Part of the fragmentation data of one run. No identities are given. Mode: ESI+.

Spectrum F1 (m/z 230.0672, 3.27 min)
# mz;height
104.970;8
105.013;14
105.032;100
106.034;27
135.115;12
149.046;19
149.060;20
150.045;19
150.064;47
151.064;13
160.978;12
177.116;9
178.982;12
178.999;9
181.031;13
183.031;8
186.148;8
197.012;16
202.090;10
207.038;8
211.084;8
212.031;8
212.098;45
214.976;11
215.019;48
217.007;16
225.059;9
230.068;58

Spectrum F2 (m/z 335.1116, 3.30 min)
# mz;height
105.037;10
107.080;10
113.070;15
135.082;11
150.056;21
151.063;12
151.082;10
158.123;10
176.086;11
177.090;12
178.058;12
179.114;13
181.085;14
182.143;12
190.146;11
195.100;12
215.027;11
222.072;19
249.084;11
273.221;18
276.198;20
300.199;54
301.166;13
302.077;11
316.158;12
318.205;100
319.209;22
333.175;19

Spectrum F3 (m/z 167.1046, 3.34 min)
# mz;height
83.049;17
91.046;15
95.088;16
99.007;22
106.036;13
107.050;15
107.091;19
110.061;12
121.098;63
122.101;24
123.067;16
123.082;13
125.036;14
132.088;13
149.093;33
150.093;16
167.101;100

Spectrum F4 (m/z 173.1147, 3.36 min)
# mz;height
91.054;2
95.081;5
96.089;3
100.033;2
105.037;3
109.100;37
110.106;3
111.082;2
119.080;1
126.094;3
127.092;2
127.108;1
137.085;4
154.125;2
155.101;10
156.142;2
162.008;3
173.115;100

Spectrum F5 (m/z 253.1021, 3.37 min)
# mz;height
99.084;13
109.102;17
112.092;14
121.028;17
137.102;23
138.084;19
159.084;12
161.099;12
165.078;18
179.067;11
186.134;11
188.119;11
195.071;12
205.082;11
214.138;12
217.148;13
221.084;15
234.088;18
235.136;14
235.177;21
236.119;20
236.156;46
236.193;13
237.106;11
237.166;18
247.083;15
251.195;14
253.101;100

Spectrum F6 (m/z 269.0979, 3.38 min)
# mz;height
97.038;16
111.011;16
124.111;23
126.099;21
126.993;18
144.101;24
147.044;17
170.101;19
180.138;15
185.046;16
191.140;26
195.073;15
197.003;25
209.104;18
211.186;16
225.110;16
225.169;15
227.044;19
234.150;21
237.103;64
242.134;17
242.171;45
249.193;44
251.199;50
253.088;20
257.080;29
267.202;66
269.098;100

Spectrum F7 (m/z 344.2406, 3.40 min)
# mz;height
94.065;6
105.034;18
109.099;7
116.106;8
160.131;8
163.073;83
172.135;7
173.087;6
173.118;12
189.112;5
191.102;6
193.117;8
195.137;7
213.149;10
232.162;7
233.145;7
270.199;6
289.193;7
309.190;9
324.192;6
325.191;5
325.208;6
326.235;24
328.180;6
328.241;8
342.197;6
342.230;10
344.239;100

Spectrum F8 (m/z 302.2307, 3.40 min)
# mz;height
109.103;30
130.122;23
137.093;16
146.082;21
158.104;13
160.058;13
170.086;26
170.114;24
174.094;19
188.091;43
188.126;46
195.149;16
198.139;19
201.135;13
226.162;16
229.054;15
242.162;15
256.159;18
264.154;13
272.157;15
274.163;16
284.221;28
285.101;17
285.146;17
286.136;13
300.152;21
300.183;14
302.229;100

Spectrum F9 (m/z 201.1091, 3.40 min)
# mz;height
95.090;28
97.098;26
100.036;58
101.058;26
109.103;13
125.092;32
126.130;41
130.121;100
137.065;27
142.148;9
146.103;40
150.996;34
156.118;37
166.100;27
167.137;39
171.154;30
173.122;36
176.869;8
179.003;32
182.187;49
183.047;20

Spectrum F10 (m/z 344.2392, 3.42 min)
# mz;height
99.075;10
105.031;16
125.095;9
139.107;10
141.084;8
155.106;8
163.076;80
164.077;14
173.115;10
184.118;9
189.114;11
196.134;15
208.130;10
211.128;31
214.134;12
232.133;8
232.155;10
290.211;8
291.194;19
292.224;11
293.208;12
311.177;8
311.223;17
326.214;13
328.206;10
328.250;20
342.257;8
344.238;100

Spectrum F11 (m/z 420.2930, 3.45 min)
# mz;height
142.122;3
160.138;3
172.130;4
173.101;4
192.095;3
195.098;3
202.142;4
211.103;4
211.131;3
212.126;4
229.134;10
230.144;6
233.076;7
235.089;3
245.133;3
249.071;3
267.054;3
273.193;3
309.226;3
313.126;3
368.228;3
383.187;5
402.235;6
402.267;3
418.186;4
418.211;5
418.267;7
420.291;100

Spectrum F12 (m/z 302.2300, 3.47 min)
# mz;height
93.072;3
95.084;30
99.077;3
113.089;4
138.075;5
144.138;5
145.141;3
156.095;9
158.113;4
170.147;3
172.127;6
174.110;60
175.117;4
188.086;4
227.130;8
256.170;3
267.187;3
283.151;8
284.096;3
284.146;7
284.182;7
284.220;11
285.151;5
285.229;3
286.190;3
300.235;3
300.272;5
302.228;100

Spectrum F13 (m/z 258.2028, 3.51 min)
# mz;height
87.994;5
88.041;9
91.057;6
95.085;6
97.031;4
101.057;5
117.067;4
123.040;4
133.094;7
142.121;4
144.099;28
145.105;10
149.065;6
168.163;4
175.108;5
184.161;5
187.151;4
189.098;4
225.043;4
225.112;9
225.151;4
240.142;16
240.152;17
240.196;7
241.133;5
241.166;4
243.123;17
258.203;100

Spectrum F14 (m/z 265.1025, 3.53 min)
# mz;height
93.068;3
109.104;7
115.900;3
125.097;7
131.047;6
139.019;4
146.089;4
171.080;7
175.141;4
189.095;9
210.117;1
214.120;5
218.185;7
228.098;8
231.098;7
243.094;6
246.181;18
247.074;5
247.111;8
247.186;15
265.100;100

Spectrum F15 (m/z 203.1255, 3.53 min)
# mz;height
95.077;16
111.110;6
113.094;10
122.099;5
125.098;12
132.095;7
139.108;15
142.128;4
143.102;4
167.078;11
169.066;12
169.116;9
172.080;17
184.132;25
187.132;46
203.124;100

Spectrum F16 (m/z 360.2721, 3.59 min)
# mz;height
105.031;8
144.141;7
163.071;34
164.078;5
173.112;6
174.126;8
174.151;13
175.148;5
209.110;6
211.124;8
228.155;8
244.153;7
246.135;6
246.169;22
282.207;5
291.193;7
293.204;12
311.221;20
325.201;5
342.221;9
342.236;9
342.267;15
343.264;9
344.209;5
344.251;8
358.224;13
358.251;11
360.271;100

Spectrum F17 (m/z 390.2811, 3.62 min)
# mz;height
104.042;5
104.071;36
114.053;5
129.076;6
171.022;6
186.129;10
195.098;6
206.112;6
213.158;9
230.170;13
238.145;6
246.170;6
258.182;6
262.132;6
262.177;7
276.167;21
288.200;6
337.215;9
348.226;6
353.210;8
355.211;6
372.284;6
373.264;6
375.175;6
386.118;6
388.204;18
388.245;10
390.284;100

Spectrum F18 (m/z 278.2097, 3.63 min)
# mz;height
113.099;1
163.131;1
168.143;1
171.060;1
176.138;1
178.126;1
221.138;1
232.196;1
233.152;1
233.213;1
242.176;1
252.198;1
253.127;1
260.197;18
261.200;3
278.208;100

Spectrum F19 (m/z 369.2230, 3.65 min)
# mz;height
167.070;4
169.177;3
172.115;4
177.126;4
181.087;6
183.095;4
186.112;4
187.081;4
195.093;8
200.172;5
209.063;4
211.131;4
212.097;5
223.135;5
231.035;4
233.154;3
239.126;9
252.152;5
291.077;4
331.194;5
349.220;10
349.248;4
350.193;7
352.212;7
354.212;6
367.201;33
367.248;23
369.220;100

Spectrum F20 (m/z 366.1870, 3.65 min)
# mz;height
123.118;7
135.026;7
152.125;4
165.058;11
167.060;5
177.111;4
185.114;5
195.125;4
209.122;5
215.076;8
221.137;5
266.221;5
290.207;6
292.195;5
293.207;9
294.210;7
301.164;4
318.235;5
326.983;5
328.221;9
329.229;7
346.240;25
347.186;7
347.240;5
350.206;6
364.182;14
364.245;100
366.188;59

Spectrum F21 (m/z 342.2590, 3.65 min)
# mz;height
105.030;26
109.101;13
139.110;9
144.135;14
163.074;100
170.116;10
170.151;9
171.099;11
172.134;31
173.115;40
189.107;11
193.121;15
196.124;14
198.150;10
210.144;9
211.130;20
223.141;11
228.156;17
262.184;9
283.190;34
291.198;10
293.208;41
294.220;15
311.220;13
323.197;12
325.195;10
340.248;17
342.256;56

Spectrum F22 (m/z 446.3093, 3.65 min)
# mz;height
100.073;16
137.093;15
139.040;11
139.110;25
159.108;13
160.064;24
167.060;11
172.119;13
210.120;11
221.053;11
226.140;12
232.152;14
233.077;28
244.146;19
249.085;15
249.113;24
254.136;16
256.132;16
269.132;14
304.105;11
311.224;48
391.191;12
427.236;12
428.297;20
429.303;16
444.275;30
444.300;32
446.307;100

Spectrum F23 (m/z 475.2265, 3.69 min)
# mz;height
91.030;11
106.066;8
109.096;15
175.073;10
183.054;10
210.120;16
221.110;14
228.153;9
247.098;13
249.107;100
250.108;19
254.167;11
255.069;44
256.063;12
259.098;9
260.136;8
266.182;9
267.162;16
271.201;11
283.049;9
283.174;15
301.068;40
315.187;16
353.219;10
424.268;10
442.170;9
472.335;21
473.278;40

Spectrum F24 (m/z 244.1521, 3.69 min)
# mz;height
87.040;16
93.066;19
99.040;39
109.059;19
123.074;16
130.087;20
133.094;18
135.108;16
141.048;23
158.118;18
163.111;28
164.107;16
170.124;21
173.115;26
179.113;23
181.111;17
183.094;18
191.142;32
198.136;19
203.034;17
209.133;20
214.144;18
225.111;18
226.144;22
227.099;61
227.128;100
228.121;32
228.192;18

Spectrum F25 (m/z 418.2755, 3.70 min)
# mz;height
86.058;2
132.064;37
133.068;3
168.136;2
173.080;2
211.133;2
214.139;3
220.133;3
221.112;100
222.112;6
223.116;2
228.156;3
230.135;2
231.140;2
232.153;13
240.161;2
256.182;2
286.158;2
293.208;2
304.171;8
304.210;2
400.203;3
400.261;2
416.192;3
416.258;5
416.278;5
416.327;3
418.275;72

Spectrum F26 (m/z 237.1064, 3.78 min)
# mz;height
85.062;4
93.073;3
105.029;5
106.072;4
124.040;5
131.091;4
136.039;3
137.055;4
148.076;4
162.120;4
163.074;8
173.095;2
178.966;3
189.096;3
191.155;7
192.119;4
192.143;3
195.170;2
200.081;3
200.106;5
202.122;2
218.157;5
219.102;12
219.141;10
220.121;5
221.110;3
221.164;3
237.103;100

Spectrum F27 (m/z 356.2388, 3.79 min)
# mz;height
144.143;11
147.081;7
158.118;8
165.086;7
184.128;12
186.146;14
189.098;11
198.135;8
201.069;9
214.116;9
227.127;10
244.113;9
244.147;26
247.078;9
247.133;10
254.096;10
294.168;8
294.205;16
296.217;13
298.232;11
311.205;8
337.160;11
338.176;10
338.232;13
339.158;7
339.209;8
354.223;11
356.241;100

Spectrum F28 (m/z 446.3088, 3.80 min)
# mz;height
101.057;3
139.111;3
142.086;3
155.102;3
160.094;45
161.098;3
173.114;5
211.129;2
214.117;3
233.071;4
237.143;2
244.121;2
253.136;7
254.122;2
256.196;3
260.178;3
272.161;2
291.184;2
293.209;4
311.217;3
332.203;25
333.211;4
426.296;3
428.261;3
428.301;2
443.308;3
444.287;7
446.307;100

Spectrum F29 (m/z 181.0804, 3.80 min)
# mz;height
83.090;6
95.081;12
99.038;24
105.036;23
105.074;11
107.036;27
123.076;29
163.073;20
163.110;17
165.005;5
165.085;22
181.083;100

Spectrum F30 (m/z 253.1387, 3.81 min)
# mz;height
81.061;5
96.049;1
120.082;4
129.091;2
135.093;5
151.074;5
190.130;3
192.132;16
203.109;5
204.036;4
206.132;4
208.129;3
209.140;3
210.067;2
214.120;3
219.217;4
220.133;5
222.159;4
228.079;3
233.200;3
235.089;2
235.124;3
235.168;4
237.116;4
237.148;3
251.119;4
253.136;100

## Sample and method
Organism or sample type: Homo sapiens
Acquired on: maXis
Preparation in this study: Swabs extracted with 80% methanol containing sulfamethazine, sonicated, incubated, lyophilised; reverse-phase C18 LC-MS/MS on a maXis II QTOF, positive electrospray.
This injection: material: skin swab; treatment: decomposition of donor body outdoors; method: reverse phase C18, positive ESI, maXis II; clinical group: deceased; extract: 80% methanol
Data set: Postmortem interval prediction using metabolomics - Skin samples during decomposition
